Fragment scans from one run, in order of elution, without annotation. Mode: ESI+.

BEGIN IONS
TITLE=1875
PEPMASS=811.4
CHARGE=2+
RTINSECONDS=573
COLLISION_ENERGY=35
736.6 100
680.1 51
737.5 20
1164.6 17
788.7 12
666.5 11
788.0 11
1165.6 10
681.0 9
723.1 9
793.2 7
665.8 7
1065.5 7
1221.6 7
722.4 6
801.7 6
794.1 6
1222.6 5
994.5 4
1066.5 4
1166.6 4
727.7 4
728.5 3
END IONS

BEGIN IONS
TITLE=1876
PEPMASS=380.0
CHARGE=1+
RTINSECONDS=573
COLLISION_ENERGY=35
311.9 100
END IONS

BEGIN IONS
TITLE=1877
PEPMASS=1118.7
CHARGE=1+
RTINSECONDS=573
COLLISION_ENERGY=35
1101.0 100
667.3 27
END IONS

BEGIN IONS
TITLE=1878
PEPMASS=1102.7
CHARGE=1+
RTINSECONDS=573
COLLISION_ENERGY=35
666.3 100
665.2 95
1084.5 54
485.2 28
648.3 27
647.2 27
486.3 23
1044.5 22
1043.7 14
892.4 9
1083.5 9
893.4 9
971.4 9
339.1 9
607.3 8
504.4 8
989.1 7
608.3 5
745.7 5
391.3 4
835.4 4
505.2 4
514.3 4
372.2 4
970.3 4
746.6 4
1074.6 4
599.6 3
END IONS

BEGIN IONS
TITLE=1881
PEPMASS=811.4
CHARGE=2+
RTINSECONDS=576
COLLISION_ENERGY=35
736.7 100
680.6 42
737.5 24
679.8 21
788.2 19
1164.5 16
666.2 14
722.8 13
1165.5 12
1065.5 8
788.8 7
1221.6 7
1222.6 6
1066.5 6
793.9 5
793.1 5
727.7 4
801.8 4
723.5 4
1166.5 4
308.2 3
END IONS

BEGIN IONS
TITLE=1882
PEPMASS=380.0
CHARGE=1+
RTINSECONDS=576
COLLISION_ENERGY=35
311.9 100
END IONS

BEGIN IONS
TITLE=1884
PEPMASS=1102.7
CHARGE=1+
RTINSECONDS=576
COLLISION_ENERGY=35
666.2 100
665.3 89
1084.6 37
647.4 24
1044.6 19
486.3 17
648.2 16
1043.7 15
485.3 15
339.3 13
892.5 11
1083.5 10
893.4 10
608.4 9
971.6 7
607.3 7
989.6 7
891.7 6
391.3 6
487.4 4
619.2 4
505.2 4
340.1 4
834.4 4
514.2 4
504.1 3
746.3 3
599.3 3
END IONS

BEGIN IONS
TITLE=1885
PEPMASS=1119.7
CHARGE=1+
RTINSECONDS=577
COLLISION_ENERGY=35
948.8 100
END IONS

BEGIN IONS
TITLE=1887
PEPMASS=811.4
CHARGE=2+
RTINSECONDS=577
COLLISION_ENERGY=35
737.0 100
680.1 62
736.3 51
788.2 26
722.7 17
1164.5 16
666.1 15
1165.5 14
793.8 13
680.9 12
789.0 8
1065.4 8
1222.6 8
1066.5 7
1221.6 7
801.7 7
994.4 5
666.9 5
727.8 5
737.9 5
723.5 4
1166.5 4
995.5 4
728.5 4
793.0 3
681.5 3
END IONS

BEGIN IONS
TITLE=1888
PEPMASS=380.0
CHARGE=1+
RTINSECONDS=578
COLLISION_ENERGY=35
311.9 100
END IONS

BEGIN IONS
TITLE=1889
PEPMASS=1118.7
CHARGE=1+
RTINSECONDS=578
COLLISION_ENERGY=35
961.8 100
1060.5 71
END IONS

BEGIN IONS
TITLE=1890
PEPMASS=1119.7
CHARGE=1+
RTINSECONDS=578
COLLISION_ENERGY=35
503.2 100
END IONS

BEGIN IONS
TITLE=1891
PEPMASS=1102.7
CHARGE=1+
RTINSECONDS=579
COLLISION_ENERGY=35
665.3 100
666.4 85
1084.5 47
648.3 30
647.3 28
485.2 27
1044.4 27
486.3 23
1083.5 13
892.3 12
607.3 11
893.4 9
971.5 9
339.3 9
989.5 8
1043.4 7
514.4 7
487.3 6
504.3 6
536.3 5
834.9 5
608.4 5
391.1 5
970.5 5
860.0 4
1074.6 4
599.3 4
891.3 4
712.7 4
357.3 4
746.3 3
END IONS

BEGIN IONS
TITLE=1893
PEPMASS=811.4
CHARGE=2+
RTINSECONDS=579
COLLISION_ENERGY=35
736.7 100
680.1 52
737.5 25
788.2 20
681.0 15
722.6 14
1164.5 13
1165.6 13
666.5 9
793.6 9
1222.5 8
1221.5 7
789.0 6
1065.4 5
1166.6 5
665.8 5
994.4 5
723.5 5
727.9 5
1066.5 4
802.1 4
792.7 3
456.2 3
END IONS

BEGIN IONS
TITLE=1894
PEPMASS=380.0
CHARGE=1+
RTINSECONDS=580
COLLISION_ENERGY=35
311.9 100
END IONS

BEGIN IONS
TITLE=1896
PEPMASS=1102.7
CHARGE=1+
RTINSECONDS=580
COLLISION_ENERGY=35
666.3 100
665.3 78
1084.6 46
648.4 26
1044.4 26
647.3 26
486.3 21
485.3 19
892.4 12
608.3 10
607.2 9
339.1 8
989.5 7
893.5 7
1083.7 6
1043.7 6
971.5 6
487.1 5
1074.6 4
514.3 4
874.7 4
391.1 4
357.3 4
504.3 4
505.4 4
746.4 3
835.2 3
END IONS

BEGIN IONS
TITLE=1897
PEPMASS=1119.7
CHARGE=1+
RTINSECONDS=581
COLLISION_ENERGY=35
753.5 100
1091.5 27
887.9 25
END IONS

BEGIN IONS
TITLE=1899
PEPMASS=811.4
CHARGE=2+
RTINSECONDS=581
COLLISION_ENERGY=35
736.6 100
680.1 51
788.1 21
737.4 20
1165.5 14
1164.5 13
666.2 12
722.7 12
681.0 11
793.2 9
1065.5 7
1221.6 7
794.0 7
789.1 6
802.1 5
1222.6 5
994.4 4
1066.5 4
727.7 4
308.3 3
END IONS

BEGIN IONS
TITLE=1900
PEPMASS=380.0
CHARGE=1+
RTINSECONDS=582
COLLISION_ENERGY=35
312.0 100
END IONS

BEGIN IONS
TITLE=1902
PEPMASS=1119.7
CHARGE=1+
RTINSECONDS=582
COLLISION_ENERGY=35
878.0 100
482.4 79
736.1 64
753.5 31
END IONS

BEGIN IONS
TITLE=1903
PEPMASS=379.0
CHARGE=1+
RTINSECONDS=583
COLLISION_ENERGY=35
311.0 100
310.0 31
END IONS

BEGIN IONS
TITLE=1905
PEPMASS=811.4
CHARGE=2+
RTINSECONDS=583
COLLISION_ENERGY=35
736.7 100
680.2 45
737.4 21
788.3 19
722.7 15
1165.5 15
666.2 12
1164.6 11
680.9 8
793.3 6
788.9 6
1222.5 6
1221.6 5
801.9 5
1066.6 5
1065.4 5
723.7 4
1166.6 3
793.9 3
727.7 3
END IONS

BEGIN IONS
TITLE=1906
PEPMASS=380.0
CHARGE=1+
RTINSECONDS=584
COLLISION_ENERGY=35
311.9 100
END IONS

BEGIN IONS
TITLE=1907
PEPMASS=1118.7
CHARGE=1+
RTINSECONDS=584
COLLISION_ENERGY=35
971.8 100
648.3 74
1008.7 63
1100.4 23
END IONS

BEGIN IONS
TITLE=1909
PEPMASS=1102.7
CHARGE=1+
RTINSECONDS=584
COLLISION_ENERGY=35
665.2 100
666.3 59
1084.7 28
647.3 25
648.2 21
485.3 21
486.3 19
1044.4 19
1083.6 17
892.4 12
1043.3 11
970.6 8
891.3 7
339.2 7
607.3 7
893.4 5
1074.6 5
834.4 5
608.3 5
971.5 5
745.4 4
487.3 4
746.4 3
536.2 3
391.4 3
514.3 3
END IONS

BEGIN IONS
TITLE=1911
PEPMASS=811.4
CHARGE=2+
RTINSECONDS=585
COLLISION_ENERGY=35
736.7 100
680.6 30
679.9 24
788.6 18
737.5 17
1165.6 14
722.7 12
666.2 11
1164.5 10
1066.4 6
1222.6 6
794.1 5
787.9 5
1166.6 5
793.3 5
728.0 5
1221.7 4
667.0 4
723.5 3
801.8 3
1223.6 3
1065.4 3
994.4 3
END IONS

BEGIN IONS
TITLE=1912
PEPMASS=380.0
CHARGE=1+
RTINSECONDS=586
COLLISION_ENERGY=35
311.9 100
END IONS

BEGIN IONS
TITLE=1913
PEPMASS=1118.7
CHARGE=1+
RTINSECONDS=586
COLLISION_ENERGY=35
339.2 100
1100.1 70
654.6 34
680.8 30
1091.3 17
END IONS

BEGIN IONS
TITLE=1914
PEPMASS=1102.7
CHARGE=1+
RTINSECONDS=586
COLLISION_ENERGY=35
666.3 100
665.3 80
1084.5 59
648.4 36
647.2 23
486.4 23
1044.4 23
485.4 21
893.3 12
339.2 10
608.4 9
1074.6 9
989.6 8
607.3 8
487.3 8
391.8 8
971.5 8
514.3 5
892.4 5
598.7 4
834.0 4
747.3 4
599.5 3
1043.5 3
632.4 3
END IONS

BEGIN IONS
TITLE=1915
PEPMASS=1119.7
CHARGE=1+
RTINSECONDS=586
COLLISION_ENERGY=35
1091.5 100
END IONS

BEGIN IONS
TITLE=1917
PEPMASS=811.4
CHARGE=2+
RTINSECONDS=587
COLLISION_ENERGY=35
736.6 100
680.1 48
737.5 22
788.2 21
1164.5 16
1165.5 13
681.0 12
722.8 12
666.1 11
1065.5 8
727.7 7
793.7 7
1222.6 6
1221.6 5
792.9 5
994.5 4
801.7 4
789.1 4
1166.5 4
1066.4 4
995.5 3
END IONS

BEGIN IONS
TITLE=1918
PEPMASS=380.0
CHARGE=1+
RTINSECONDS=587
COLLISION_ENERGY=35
311.9 100
END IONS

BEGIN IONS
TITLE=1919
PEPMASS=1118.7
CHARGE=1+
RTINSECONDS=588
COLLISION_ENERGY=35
852.0 100
END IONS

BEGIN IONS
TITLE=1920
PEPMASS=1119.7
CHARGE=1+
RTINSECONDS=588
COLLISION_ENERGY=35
1037.5 100
909.1 39
END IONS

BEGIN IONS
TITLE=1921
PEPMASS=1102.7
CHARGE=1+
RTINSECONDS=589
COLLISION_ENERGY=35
665.3 100
666.4 98
1084.6 47
648.3 36
647.2 26
485.3 23
1044.5 21
486.3 20
892.5 14
1043.7 12
607.2 12
608.3 10
504.2 10
893.3 10
1083.6 10
487.2 9
339.2 7
989.6 6
971.5 6
746.4 5
598.3 5
874.5 5
891.6 5
633.2 4
970.6 4
745.4 3
END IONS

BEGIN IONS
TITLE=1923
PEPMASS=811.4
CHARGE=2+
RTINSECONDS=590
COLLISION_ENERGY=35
736.6 100
680.1 52
737.5 26
788.2 19
1164.5 15
666.2 14
722.7 13
1165.6 13
681.0 12
793.2 8
1065.5 7
794.1 7
1221.6 7
1222.6 6
801.7 5
789.0 5
728.1 5
667.1 5
1066.5 5
1166.6 4
994.4 3
995.5 3
END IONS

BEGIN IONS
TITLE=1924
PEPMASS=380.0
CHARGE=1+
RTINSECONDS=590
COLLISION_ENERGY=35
312.0 100
END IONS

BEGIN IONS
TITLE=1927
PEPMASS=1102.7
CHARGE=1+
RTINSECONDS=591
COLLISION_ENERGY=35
666.4 100
665.3 82
1084.7 42
648.3 30
647.2 29
1044.6 21
485.3 17
486.3 17
892.5 17
1083.9 14
607.3 11
608.4 9
971.6 8
339.3 8
1043.9 5
893.5 5
746.4 5
1043.1 5
835.3 5
989.3 5
504.4 4
632.3 4
1074.5 4
391.1 4
357.0 3
891.5 3
599.4 3
487.2 3
620.4 3
372.3 3
END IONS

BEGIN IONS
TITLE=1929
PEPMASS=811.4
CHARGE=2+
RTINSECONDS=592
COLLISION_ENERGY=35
736.7 100
680.5 34
679.9 22
737.4 19
788.6 15
1165.6 14
1164.5 14
722.5 10
666.5 10
723.1 9
794.1 7
787.9 7
1065.5 6
1066.5 6
793.2 6
801.7 6
1222.6 6
665.8 5
1221.5 4
1166.6 4
727.7 4
308.2 3
END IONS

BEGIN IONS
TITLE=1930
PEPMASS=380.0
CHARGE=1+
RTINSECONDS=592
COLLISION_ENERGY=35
311.9 100
END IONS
